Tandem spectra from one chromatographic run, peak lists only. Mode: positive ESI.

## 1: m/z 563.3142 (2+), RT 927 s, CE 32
86.096:13 104.107:100 105.111:4 125.000:3 148.532:1 162.947:1 163.016:1 180.957:2 181.026:2 184.073:16 185.077:2 240.099:4 291.645:2 303.647:1 319.195:1 343.194:7 367.193:3 479.187:5 502.332:3 503.185:2 503.335:1 520.334:2 526.333:6 527.326:1 533.777:6 534.275:3 544.343:1 550.333:2 563.313:31 582.274:2 606.280:2 1022.527:3 1023.528:1

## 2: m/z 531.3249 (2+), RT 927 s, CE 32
79.054:2 81.069:2 86.096:16 91.053:2 93.069:2 95.085:2 104.107:100 105.109:3 124.999:3 146.982:36 163.015:3 184.071:4 193.533:2 195.058:6 204.063:5 223.069:3 239.015:2 240.101:7 303.214:3 321.225:3 337.275:4 354.186:6 354.685:3 363.188:3 385.270:4 407.257:9 486.284:10 487.219:4 501.781:4 502.330:26 503.325:4 522.323:6 522.809:3 542.311:7 622.263:2 958.508:2

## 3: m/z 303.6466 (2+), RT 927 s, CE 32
56.965:5 67.054:6 79.054:4 81.070:3 86.097:18 91.054:6 95.085:3 104.107:41 105.070:4 112.991:11 119.086:4 120.519:6 125.000:8 129.524:18 133.102:4 138.530:3 140.543:5 148.532:38 149.548:13 157.538:22 164.545:4 181.027:3 184.073:49 185.078:3 210.970:3 211.591:4 240.099:25 266.628:5 271.658:15 272.158:6 294.637:18 295.137:7 303.647:100 367.196:34 368.195:7 503.185:10

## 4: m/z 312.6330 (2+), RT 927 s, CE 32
60.081:7 67.054:5 79.055:4 81.069:5 86.096:39 91.054:24 95.085:6 104.107:74 105.110:6 125.001:15 131.000:4 140.985:11 143.001:4 149.023:10 157.015:4 181.023:5 184.074:100 185.078:4 191.001:5 196.930:16 205.547:6 214.940:12 240.097:20 252.956:52 253.959:7 256.003:22 256.096:6 270.968:6 281.050:9 281.120:8 296.953:6 299.062:35 299.130:6 299.261:7 303.128:7 312.635:8

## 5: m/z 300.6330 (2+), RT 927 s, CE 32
67.054:4 86.097:31 91.054:5 104.107:50 125.001:12 131.001:4 140.984:10 151.005:8 153.021:5 157.017:6 165.022:6 167.002:5 167.035:4 169.015:5 177.021:5 179.037:5 181.023:7 183.032:4 184.073:100 185.078:5 191.037:6 193.052:5 205.054:4 212.556:4 225.563:4 240.099:27 256.008:4 256.096:5 258.110:6 291.129:43 291.631:10 292.128:8 294.111:16 300.631:5 314.029:5 360.170:4

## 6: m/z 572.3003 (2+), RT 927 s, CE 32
86.096:22 87.100:2 104.107:100 105.111:8 125.000:8 181.026:2 184.073:78 185.077:6 186.078:3 240.099:3 252.956:1 254.957:1 256.011:2 272.969:1 314.029:2 359.168:4 360.172:2 365.031:1 417.194:2 502.327:2 520.344:5 526.331:10 527.333:5 541.189:4 542.187:2 543.226:1 544.340:24 545.348:7 550.330:2 568.345:4 572.298:2 576.268:2 598.258:4 599.260:5 600.261:7 601.262:3

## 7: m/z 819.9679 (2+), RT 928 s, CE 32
125.000:9 184.073:100 185.076:4 282.016:4 284.021:2 314.031:2 335.167:4 359.168:2 483.249:2 502.330:12 503.337:4 518.234:2 520.341:46 521.344:12 522.347:2 526.330:5 544.341:21 545.343:6 574.261:6 575.257:3 576.260:7 577.260:2 598.266:3 599.260:2 600.260:4 677.362:7 678.367:4 679.367:5 701.365:3 702.361:2 703.354:3 1095.594:4 1117.624:2 1118.618:3 1119.601:6 1120.557:3

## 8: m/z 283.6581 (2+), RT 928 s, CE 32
57.070:21 67.054:17 69.070:15 71.086:9 79.054:13 81.070:19 83.085:10 91.054:18 93.070:15 95.086:20 97.065:8 97.101:10 104.107:92 105.070:11 109.101:11 119.086:16 121.065:30 121.101:11 121.536:9 133.102:8 140.543:46 149.549:100 150.050:18 156.557:19 184.074:15 240.098:27 242.063:10 246.640:36 247.140:13 247.240:10 265.250:10 280.080:55 281.082:10 283.658:87 298.093:8 327.217:18

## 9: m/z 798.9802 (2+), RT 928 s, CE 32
125.000:12 162.947:7 163.016:5 180.959:4 181.025:4 184.074:75 198.089:8 240.099:12 302.785:4 319.195:17 337.198:6 337.275:9 455.185:17 473.196:25 483.248:5 502.332:44 503.324:7 509.779:11 510.279:5 520.339:19 521.340:7 534.357:4 539.138:5 539.314:79 539.812:38 540.315:7 544.340:5 551.318:4 558.278:6 638.247:5 798.974:100 974.526:28 975.512:13 1493.821:44 1494.811:29 1495.798:9

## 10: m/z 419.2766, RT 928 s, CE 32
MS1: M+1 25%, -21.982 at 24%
107.049:2 127.036:1 155.067:1 293.136:2 333.168:1 419.277:100

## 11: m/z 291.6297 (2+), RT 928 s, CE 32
56.965:7 67.055:6 79.054:5 81.070:4 86.096:21 91.054:7 93.069:5 95.085:5 104.107:57 105.069:4 111.514:5 112.991:25 120.519:20 125.001:11 129.525:25 136.932:4 148.532:100 149.034:7 157.538:50 158.040:4 162.947:11 180.957:6 181.026:6 184.073:64 192.957:10 210.967:7 240.099:39 253.107:7 254.629:26 255.129:8 282.642:44 283.144:12 296.057:6 343.195:62 344.198:11 479.186:17

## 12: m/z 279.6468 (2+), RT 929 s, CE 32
56.965:6 67.054:6 69.070:3 81.070:9 86.096:8 95.085:7 104.107:29 109.100:5 111.514:8 112.991:20 120.519:17 125.000:4 129.524:14 148.532:91 149.024:6 149.539:2 157.538:42 158.039:2 162.947:6 181.024:3 184.073:34 192.957:6 210.969:3 240.101:21 241.102:3 242.630:9 243.127:3 270.642:25 271.144:5 279.647:100 296.059:5 319.194:29 320.196:4 337.203:6 455.192:5 473.195:5

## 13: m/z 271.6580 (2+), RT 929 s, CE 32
62.060:8 67.055:7 81.070:13 83.086:6 86.097:6 89.060:9 93.070:10 95.086:10 104.107:29 109.102:6 121.065:24 121.101:6 136.932:7 140.543:32 141.045:7 149.549:100 150.050:19 154.943:7 156.557:14 158.554:7 165.092:11 184.074:10 213.942:14 215.958:26 224.951:5 240.100:14 244.267:6 253.195:13 271.657:27 273.998:8 280.082:19 321.227:9 344.203:15 480.192:40 481.191:9 498.193:8

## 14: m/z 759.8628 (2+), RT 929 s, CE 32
184.074:5 273.797:3 276.947:3 279.808:3 291.806:6 303.807:4 307.802:5 308.805:4 331.799:4 377.883:4 380.740:4 397.908:5 405.874:11 423.883:5 435.921:10 437.918:5 439.916:26 440.920:6 453.932:11 536.854:3 538.869:5 556.878:4 584.900:7 596.896:17 597.899:9 598.891:100 599.892:30 600.894:7 612.899:4 756.877:3 757.869:19 759.859:3 918.862:4 919.837:3 920.839:10 921.838:4

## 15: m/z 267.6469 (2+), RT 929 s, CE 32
56.965:5 57.070:5 81.070:4 86.096:22 95.086:6 104.107:14 111.515:4 112.991:10 120.519:22 125.000:17 129.525:63 136.532:5 138.530:11 139.527:4 148.532:62 149.034:4 157.538:51 158.039:4 164.546:11 166.541:7 180.956:4 181.026:12 184.074:88 213.944:4 215.957:6 240.099:94 241.102:8 258.642:17 267.647:41 271.984:7 295.194:49 296.199:7 313.205:100 314.207:15 327.223:9 331.215:13

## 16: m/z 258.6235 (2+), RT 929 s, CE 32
58.065:3 62.060:6 81.071:3 86.096:7 104.107:100 104.625:3 125.000:8 136.931:16 145.967:5 154.941:10 172.953:4 184.074:9 185.030:10 192.957:11 197.031:9 200.014:6 210.968:13 212.945:7 213.024:4 215.041:48 218.870:10 227.048:6 228.976:4 230.026:4 231.036:5 243.938:4 245.051:52 274.986:5 319.194:21 337.208:6 399.158:5 455.184:36 456.187:6 460.026:3 473.198:55 474.196:13

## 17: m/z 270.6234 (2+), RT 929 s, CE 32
57.070:5 58.066:8 62.060:11 81.071:5 86.097:12 89.060:8 95.086:6 102.092:5 104.107:9 121.065:18 136.931:16 154.943:11 165.091:5 184.931:9 192.959:6 196.929:22 210.941:19 210.977:6 213.958:9 214.940:12 218.890:8 228.950:17 237.994:5 238.969:5 240.009:46 241.011:5 242.065:6 256.005:77 288.031:7 343.196:41 344.199:7 423.160:6 479.034:5 479.189:100 480.192:24 497.198:12

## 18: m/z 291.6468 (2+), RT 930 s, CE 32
57.070:27 67.054:10 71.086:22 81.070:14 85.101:16 86.096:20 95.086:21 104.107:31 109.102:13 140.543:9 147.513:11 148.533:19 149.549:11 156.019:12 156.519:20 157.537:14 184.074:55 193.536:9 196.931:10 237.992:24 240.100:65 252.956:11 255.006:18 256.003:100 266.627:26 268.664:11 275.136:12 275.632:32 282.642:10 291.647:46 311.034:10 311.166:11 312.029:34 329.177:19 330.040:20 343.195:20

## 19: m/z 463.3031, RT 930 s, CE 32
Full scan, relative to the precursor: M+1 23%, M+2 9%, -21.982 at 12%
111.041:1 127.036:2 171.062:1 184.075:1 188.067:1 199.095:1 215.091:1 337.161:2 377.193:2 463.304:100

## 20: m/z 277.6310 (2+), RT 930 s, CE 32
57.070:22 67.054:15 72.937:30 81.070:23 86.096:16 93.070:10 95.086:24 107.086:12 109.101:19 121.101:17 123.117:11 125.000:12 133.101:12 135.117:11 147.117:11 149.133:9 163.148:9 179.108:12 184.075:18 190.873:18 191.879:17 206.867:11 207.875:12 208.884:51 209.884:11 217.196:13 222.896:9 224.878:11 235.170:100 236.171:14 236.880:11 240.100:66 241.104:12 258.013:11 261.223:13 333.171:8

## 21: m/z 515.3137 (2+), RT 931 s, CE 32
83.085:2 85.101:3 86.097:22 95.086:3 104.107:80 105.110:3 125.000:5 162.947:4 180.957:5 181.026:5 184.073:10 198.969:3 203.047:7 240.100:35 260.926:2 276.121:4 304.951:2 313.273:22 314.278:3 316.955:2 346.015:2 359.180:9 359.684:2 449.198:4 475.211:2 478.271:4 485.777:12 486.281:4 497.349:2 515.310:100 555.177:2 614.246:2 658.282:8 659.289:2 790.543:4 926.516:3

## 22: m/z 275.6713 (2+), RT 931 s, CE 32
50.473:13 57.070:38 71.086:44 80.855:14 81.070:26 83.087:22 86.096:18 95.085:33 104.106:18 140.543:28 149.549:56 150.280:16 156.520:20 184.074:70 193.536:24 218.865:19 237.991:27 240.099:64 242.065:45 243.232:39 255.005:37 256.006:100 256.065:20 312.031:17 328.179:15 333.245:21

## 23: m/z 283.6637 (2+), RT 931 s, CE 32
57.070:8 69.070:6 71.086:6 81.070:7 83.086:5 86.096:18 95.086:9 97.102:6 104.107:16 112.992:8 120.519:12 125.000:10 129.525:35 135.117:6 138.530:9 148.532:51 157.538:35 164.546:5 181.025:9 184.073:69 239.635:5 240.099:99 241.105:11 247.243:5 258.641:15 265.255:5 267.647:100 268.148:26 276.655:7 283.660:7 295.194:42 296.199:6 313.205:85 314.212:11 327.220:7 331.217:12

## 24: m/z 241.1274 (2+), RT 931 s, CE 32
57.070:17 67.055:30 69.070:37 71.086:17 81.070:36 83.085:29 86.096:54 87.100:70 95.085:34 97.101:18 98.975:52 99.081:100 105.034:46 105.280:16 109.101:27 121.101:15 123.117:22 125.000:92 126.004:44 135.118:16 158.997:49 161.012:20 171.000:25 171.120:16 181.026:45 182.030:90 184.073:39 208.950:15 208.987:72 209.075:19 209.118:25 212.973:31 219.021:20 226.996:25 342.264:20 364.999:15

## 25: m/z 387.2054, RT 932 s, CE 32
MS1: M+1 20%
56.965:2 67.054:3 79.054:3 81.070:3 91.055:3 93.070:3 95.086:3 105.070:2 107.085:1 109.102:1 112.991:4 117.070:1 119.086:1 121.101:1 131.001:3 131.086:1 145.101:1 177.006:1 267.163:42 285.174:100 286.176:1 299.190:5 303.184:21 311.190:2 341.200:20 359.209:2

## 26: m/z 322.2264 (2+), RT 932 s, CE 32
57.070:10 67.054:2 69.070:2 71.086:8 72.937:4 81.070:4 85.101:4 95.085:6 109.101:3 112.028:21 112.991:2 123.117:2 131.002:16 149.012:9 180.109:2 190.873:5 206.867:3 208.884:9 211.205:3 217.127:40 217.630:7 218.869:3 220.886:3 223.049:14 224.880:2 267.163:7 285.174:20 285.242:4 286.176:2 290.920:2 303.186:3 308.936:12 322.231:100 341.203:2 359.209:18 360.216:2

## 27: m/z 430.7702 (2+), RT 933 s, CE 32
81.070:6 93.070:4 95.086:7 104.107:10 107.558:6 107.573:4 148.532:22 157.100:4 157.538:15 169.119:13 170.124:6 171.006:8 184.073:10 187.979:5 189.016:13 190.018:6 205.988:6 240.099:7 263.164:4 270.641:5 279.647:100 280.151:26 287.242:4 301.142:9 302.146:28 311.296:14 317.137:12 318.140:24 319.195:8 352.176:4 370.184:8 388.191:12 395.254:7 406.200:5 413.275:9 416.193:6

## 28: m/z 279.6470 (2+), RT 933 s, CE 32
56.965:6 67.054:15 69.070:4 81.070:23 86.097:9 95.086:21 104.107:26 107.086:4 109.101:12 112.991:16 120.519:12 121.101:5 123.117:10 129.524:19 137.133:6 138.530:5 148.532:59 149.023:38 150.027:4 157.538:51 162.948:4 164.545:6 180.956:4 184.074:30 210.970:4 235.012:5 240.100:16 242.630:10 270.642:21 271.144:8 279.647:100 296.059:5 319.193:20 337.204:7 455.181:4 473.198:6

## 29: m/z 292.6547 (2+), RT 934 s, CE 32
67.054:2 81.070:4 86.097:5 93.070:1 95.086:4 104.107:4 107.085:1 109.101:2 112.991:2 120.519:2 123.118:1 125.000:3 129.525:4 143.047:100 148.532:9 157.538:6 181.026:2 184.074:8 202.873:1 220.883:1 240.100:13 241.100:1 255.634:2 263.105:6 283.649:3 284.150:1 292.655:17 345.210:19 346.214:3

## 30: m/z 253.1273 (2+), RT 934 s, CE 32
56.965:22 57.070:14 67.054:15 69.070:17 79.055:14 81.070:26 91.054:18 93.070:22 95.086:30 98.974:100 105.071:18 109.102:15 110.976:20 116.986:32 119.085:24 121.102:13 133.102:15 141.056:17 143.002:23 158.997:38 163.095:20 170.997:13 172.100:19 175.006:13 177.007:11 179.109:11 193.109:12 197.118:58 201.008:15 219.019:12 223.116:24 235.130:16 244.122:54 244.624:13 343.195:62 344.198:12

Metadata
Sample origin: Homo sapiens
Acquired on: Thermo Q Exactive HF-X Orbitrap
Material: NIST SRM 1950 blood plasma
Run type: standard
This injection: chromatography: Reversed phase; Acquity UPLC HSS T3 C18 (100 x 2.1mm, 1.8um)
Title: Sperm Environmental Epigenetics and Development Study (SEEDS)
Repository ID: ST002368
